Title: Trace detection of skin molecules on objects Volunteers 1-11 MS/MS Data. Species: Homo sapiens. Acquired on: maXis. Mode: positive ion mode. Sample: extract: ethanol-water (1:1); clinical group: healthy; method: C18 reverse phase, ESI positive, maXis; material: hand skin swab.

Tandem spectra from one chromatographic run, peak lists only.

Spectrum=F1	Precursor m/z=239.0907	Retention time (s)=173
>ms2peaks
95.118,31%
99.044,28%
107.978,29%
120.080,28%
126.893,22%
128.949,22%
133.087,24%
192.106,29%
193.125,21%
199.074,24%
207.963,22%
218.084,19%
219.113,31%
239.089,100%

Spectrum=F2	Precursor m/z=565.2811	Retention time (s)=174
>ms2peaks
115.034,31%
156.072,30%
391.807,29%
414.815,28%
419.393,39%
423.734,29%
475.392,32%
487.523,27%
490.426,34%
513.750,31%
514.948,33%
521.010,29%
536.523,35%
565.281,100%

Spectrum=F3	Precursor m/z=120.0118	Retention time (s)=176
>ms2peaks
78.987,22%
96.854,19%
97.028,17%
100.015,11%
101.951,14%
113.985,21%
120.010,100%

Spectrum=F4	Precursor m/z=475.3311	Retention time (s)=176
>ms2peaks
115.087,67%
133.087,49%
152.064,54%
162.057,77%
311.184,100%
312.894,67%
314.145,54%
379.277,56%
411.025,54%
424.787,57%
429.020,54%
435.176,51%
464.720,70%
473.768,79%

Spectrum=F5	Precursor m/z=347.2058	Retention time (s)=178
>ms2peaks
124.123,19%
131.127,28%
132.105,21%
145.104,16%
157.003,28%
179.073,21%
217.993,23%
254.096,17%
275.079,21%
277.065,23%
304.855,19%
308.257,19%
343.903,21%
347.202,100%

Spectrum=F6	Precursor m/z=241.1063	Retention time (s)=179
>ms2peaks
112.101,16%
148.048,13%
162.001,18%
163.120,19%
176.990,19%
180.821,2%
223.002,15%
223.129,12%
232.164,14%
241.107,100%

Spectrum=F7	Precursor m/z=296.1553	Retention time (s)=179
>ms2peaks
111.117,78%
121.060,73%
133.085,66%
183.104,85%
202.093,64%
206.091,100%
236.026,78%
249.109,71%
258.235,68%
258.945,81%
263.025,73%
269.937,85%
279.177,68%
290.092,68%

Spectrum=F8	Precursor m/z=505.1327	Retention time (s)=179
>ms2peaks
182.964,42%
197.056,38%
209.150,41%
213.009,45%
219.134,38%
350.868,40%
353.118,43%
365.122,51%
371.895,38%
442.178,41%
445.240,38%
451.549,52%
500.199,48%
505.130,100%

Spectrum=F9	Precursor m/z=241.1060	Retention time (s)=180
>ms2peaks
110.034,61%
176.990,91%
191.027,72%
192.040,100%
194.998,89%
231.020,65%

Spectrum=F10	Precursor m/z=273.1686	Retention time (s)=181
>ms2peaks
127.059,34%
133.087,32%
156.801,24%
200.080,22%
204.999,28%
209.992,19%
210.974,25%
215.934,40%
221.025,28%
233.986,24%
263.070,28%
264.033,34%
271.154,29%
273.166,100%

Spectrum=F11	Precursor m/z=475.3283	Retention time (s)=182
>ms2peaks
137.063,29%
175.069,26%
209.097,21%
233.992,23%
240.042,22%
311.138,21%
324.228,25%
331.159,27%
355.169,22%
443.211,32%
459.478,28%
473.239,22%
473.282,27%
475.328,100%

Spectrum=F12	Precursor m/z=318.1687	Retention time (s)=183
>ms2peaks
89.057,18%
175.119,19%
181.946,15%
195.000,21%
215.101,21%
240.974,14%
245.154,18%
259.007,18%
260.891,12%
271.052,18%
278.908,16%
288.097,19%
308.903,12%
318.167,100%

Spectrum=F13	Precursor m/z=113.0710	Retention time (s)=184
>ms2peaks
86.062,79%
102.231,22%
104.762,24%
113.069,100%

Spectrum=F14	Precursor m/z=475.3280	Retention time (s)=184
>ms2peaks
169.022,18%
177.999,24%
217.081,25%
217.934,21%
276.876,22%
339.121,25%
353.967,19%
390.981,23%
391.087,22%
399.255,18%
413.205,22%
429.782,18%
461.980,28%
475.324,100%

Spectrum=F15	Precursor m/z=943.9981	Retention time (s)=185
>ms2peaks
134.018,18%
325.103,14%
479.015,17%
503.162,19%
623.822,17%
696.003,15%
758.450,15%
762.372,16%
762.822,14%
778.519,15%
798.540,25%
940.311,15%
941.690,19%
944.000,100%

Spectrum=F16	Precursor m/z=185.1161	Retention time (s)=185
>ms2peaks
84.960,26%
98.006,38%
99.054,38%
101.949,32%
131.970,35%
138.965,42%
160.992,38%
162.007,32%
163.115,57%
169.020,31%
182.821,32%
185.115,100%

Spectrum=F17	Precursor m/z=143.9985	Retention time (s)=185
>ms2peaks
104.006,38%
121.967,62%
122.022,100%
125.958,32%
125.980,31%
133.981,43%
142.013,44%

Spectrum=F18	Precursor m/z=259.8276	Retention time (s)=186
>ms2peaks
86.097,100%
107.964,50%
177.909,28%
192.095,38%
198.124,38%
199.953,44%
203.115,29%
213.008,32%
218.951,34%
225.044,27%
232.031,26%
236.017,22%
236.139,55%
246.217,26%

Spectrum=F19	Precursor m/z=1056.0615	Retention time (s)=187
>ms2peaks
135.052,19%
233.083,20%
329.074,21%
453.843,17%
586.173,17%
664.538,22%
695.887,17%
779.729,18%
818.526,18%
865.288,17%
879.711,18%
919.189,14%
941.666,14%
943.992,100%

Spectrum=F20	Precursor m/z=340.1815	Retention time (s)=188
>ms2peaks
120.106,14%
185.981,21%
194.998,10%
238.888,19%
239.999,22%
260.034,3%
262.993,23%
265.071,19%
278.201,13%
299.149,5%
316.111,11%
336.212,20%
338.181,17%
340.181,100%

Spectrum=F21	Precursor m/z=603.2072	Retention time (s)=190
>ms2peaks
230.863,19%
243.081,12%
290.105,12%
296.177,14%
313.211,15%
334.900,15%
344.095,13%
346.108,16%
441.148,18%
442.847,11%
507.023,16%
541.755,20%
543.047,11%
603.201,100%

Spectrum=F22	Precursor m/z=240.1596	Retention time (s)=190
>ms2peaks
97.102,25%
136.923,20%
139.838,27%
140.951,15%
142.018,24%
142.091,8%
179.070,21%
211.170,8%
240.158,100%

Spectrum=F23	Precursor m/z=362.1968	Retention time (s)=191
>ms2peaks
135.056,14%
163.069,13%
232.013,11%
232.079,13%
250.093,15%
263.073,14%
264.077,12%
270.182,15%
276.019,14%
301.212,13%
359.681,17%
360.175,21%
360.672,14%
362.191,100%

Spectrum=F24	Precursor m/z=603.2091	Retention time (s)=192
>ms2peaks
237.093,17%
283.025,19%
368.925,20%
401.962,15%
402.114,17%
433.683,17%
441.147,24%
459.188,14%
464.115,17%
519.763,15%
546.483,16%
564.156,13%
585.306,20%
603.202,100%

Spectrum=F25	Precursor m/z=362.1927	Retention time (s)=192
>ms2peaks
89.062,10%
135.091,10%
196.105,13%
232.075,11%
271.033,11%
278.165,11%
287.935,10%
293.156,10%
303.104,9%
305.856,11%
310.082,14%
349.123,10%
359.267,11%
362.190,100%

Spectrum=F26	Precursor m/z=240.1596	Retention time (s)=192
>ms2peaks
97.077,33%
111.113,39%
123.022,36%
161.994,34%
188.026,39%
198.129,27%
201.181,44%
212.238,5%
240.158,100%

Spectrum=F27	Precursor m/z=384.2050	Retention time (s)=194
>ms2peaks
107.989,9%
119.084,13%
122.065,14%
179.049,10%
233.090,12%
237.140,12%
254.141,13%
318.854,10%
345.953,12%
377.076,12%
382.183,11%
382.218,14%
382.685,13%
384.206,100%

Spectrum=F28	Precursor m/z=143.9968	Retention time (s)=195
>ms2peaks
84.957,31%
104.006,34%
120.986,32%
121.967,36%
122.017,100%
123.022,36%
125.067,28%
125.985,31%
133.981,48%
143.996,29%

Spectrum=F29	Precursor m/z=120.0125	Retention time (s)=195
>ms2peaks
78.984,33%
84.961,23%
96.991,30%
106.040,53%
113.959,32%
120.011,100%

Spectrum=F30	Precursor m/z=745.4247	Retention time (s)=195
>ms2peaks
167.925,13%
173.083,18%
284.225,12%
296.078,17%
396.075,19%
467.081,12%
565.925,11%
585.986,16%
611.741,13%
651.925,15%
662.510,21%
672.468,18%
743.702,19%
745.417,100%
